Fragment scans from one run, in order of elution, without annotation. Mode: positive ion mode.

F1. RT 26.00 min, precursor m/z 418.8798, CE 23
221.8783	100
116.1535	82
94.0848	87
57.9435	85
51.9965	88

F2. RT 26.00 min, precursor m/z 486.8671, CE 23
464.7166	94
394.7928	80
312.1529	98
263.9382	82
120.9091	89
83.1071	77
54.0215	100

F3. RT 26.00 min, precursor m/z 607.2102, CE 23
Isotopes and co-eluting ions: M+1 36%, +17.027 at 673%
177.1664	85
166.0447	91
107.4745	100
73.2434	95
67.9049	89

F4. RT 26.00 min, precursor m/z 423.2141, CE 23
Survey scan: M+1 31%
423.2141	100
412.4193	7
339.8006	8
336.2438	7
200.8516	7
83.9306	8

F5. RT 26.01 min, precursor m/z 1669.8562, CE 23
1021.1685	96
757.8045	85
570.7957	81
389.7459	83
289.0299	87
282.2492	81
241.7968	92
174.3409	100

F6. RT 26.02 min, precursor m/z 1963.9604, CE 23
1955.1414	100
422.1260	89
170.6296	80
162.2486	80

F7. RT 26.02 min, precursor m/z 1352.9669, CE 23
1182.3772	88
1131.3853	95
1099.0577	100
404.2213	73
215.9913	70
182.0947	81
168.0906	71

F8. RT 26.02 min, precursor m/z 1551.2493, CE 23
995.5926	89
967.8312	100
940.5017	90
663.0046	83
560.6345	80
506.2172	91
452.7528	96
452.3058	81
221.9512	92
163.8613	81

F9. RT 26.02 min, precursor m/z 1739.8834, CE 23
1137.1469	100
1038.1874	88
876.4973	90
655.9187	87
423.7684	85
420.8657	89
378.1255	95
206.7296	92
191.0432	90
161.9993	85

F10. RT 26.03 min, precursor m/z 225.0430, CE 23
225.0430	100
211.2230	47
203.0658	35
160.0980	45
104.0790	49
62.0445	38

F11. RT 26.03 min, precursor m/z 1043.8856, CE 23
902.8748	98
766.9933	83
506.7397	88
504.7299	88
464.8067	88
399.8186	95
288.9269	88
194.9427	78
165.0860	100

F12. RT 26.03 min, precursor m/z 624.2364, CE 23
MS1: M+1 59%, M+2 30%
588.9332	48
344.3561	47
202.0891	100
88.9124	55
79.0484	50
72.0354	55
71.9124	51

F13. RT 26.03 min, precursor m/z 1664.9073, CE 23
848.1391	100
451.7265	98
400.3854	90
398.3472	81
352.4952	78
176.5933	92
162.4388	85
157.8938	75
151.0018	84

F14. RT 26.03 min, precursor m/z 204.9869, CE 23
204.9869	100
144.0452	12
109.1153	12
105.1436	14
102.1225	13
88.9780	22
73.0004	12
68.9630	14

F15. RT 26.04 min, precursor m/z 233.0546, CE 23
233.0544	100
159.1951	16
110.9243	14
81.9271	16
50.0037	15

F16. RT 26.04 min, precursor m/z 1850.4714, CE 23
945.1912	92
776.6885	99
598.2513	90
502.1852	100
319.4875	89
225.1247	87
224.9914	80
165.3293	88

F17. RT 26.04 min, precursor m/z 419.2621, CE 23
355.7899	100
296.9025	92
195.1057	92
113.8668	92
101.9100	93

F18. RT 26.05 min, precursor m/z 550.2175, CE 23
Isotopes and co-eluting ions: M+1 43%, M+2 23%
500.3155	100
196.1212	79
107.8553	79
94.9315	79
88.9177	84
68.0963	83

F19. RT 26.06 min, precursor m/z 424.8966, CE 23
256.7523	56
209.0628	60
202.0658	100
176.8058	51
72.8878	55

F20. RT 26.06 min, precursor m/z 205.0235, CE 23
205.0233	100
202.0657	18
123.8479	10
88.9780	27

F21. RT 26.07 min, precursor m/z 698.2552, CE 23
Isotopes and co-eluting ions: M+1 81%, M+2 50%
461.0908	51
443.1559	51
391.1996	45
369.1212	61
295.1039	100
276.8764	50
104.1129	43
86.0126	45

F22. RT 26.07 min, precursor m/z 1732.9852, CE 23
899.4099	65
496.3488	59
449.2098	57
305.8943	54
202.0657	100
189.8308	54

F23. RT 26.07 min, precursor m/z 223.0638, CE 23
223.0636	100
130.1282	13
98.1275	12

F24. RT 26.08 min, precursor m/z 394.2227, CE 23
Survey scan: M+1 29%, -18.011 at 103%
268.7214	96
246.9605	100
88.9779	92
85.0977	89
83.0665	86
56.9092	92

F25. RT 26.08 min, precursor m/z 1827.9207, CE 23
1344.6906	67
1200.2977	63
948.0234	66
945.2406	73
914.7361	70
682.0416	72
375.6934	63
253.6310	64
202.0658	100
177.0512	67

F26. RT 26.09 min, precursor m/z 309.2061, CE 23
190.0113	73
178.9608	71
135.1171	93
93.0401	81
90.9879	100
82.0551	70

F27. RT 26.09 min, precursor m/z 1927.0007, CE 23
1569.1765	94
1312.3904	100
514.5925	86
461.2842	86
449.1497	88
341.3985	86
286.7506	100
231.8402	86
207.1364	91
178.0939	85

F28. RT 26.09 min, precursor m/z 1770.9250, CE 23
1239.9093	100
1186.3835	99
1154.7258	95
742.6836	91
738.0450	87
704.0239	90
441.7987	80
336.5395	79
323.2638	88
251.3822	80

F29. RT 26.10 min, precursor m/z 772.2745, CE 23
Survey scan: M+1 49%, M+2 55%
312.9689	45
300.1811	50
234.8722	49
221.0844	50
202.0888	100
202.0658	81
178.1682	49

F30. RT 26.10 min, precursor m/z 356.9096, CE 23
256.0443	86
233.2796	100
219.1258	91
195.1927	96
163.1443	95

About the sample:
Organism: Homo sapiens
Instrument: Thermo Orbitrap Exploris 240
Study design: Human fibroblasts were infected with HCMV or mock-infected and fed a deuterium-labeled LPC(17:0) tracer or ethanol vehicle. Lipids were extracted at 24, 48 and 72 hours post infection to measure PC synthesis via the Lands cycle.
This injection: strain: HFF-hTERT fibroblasts; time: 48 hours post infection; material: cultured fibroblast cells; treatment: mock infection; infection status: Uninfected
Title: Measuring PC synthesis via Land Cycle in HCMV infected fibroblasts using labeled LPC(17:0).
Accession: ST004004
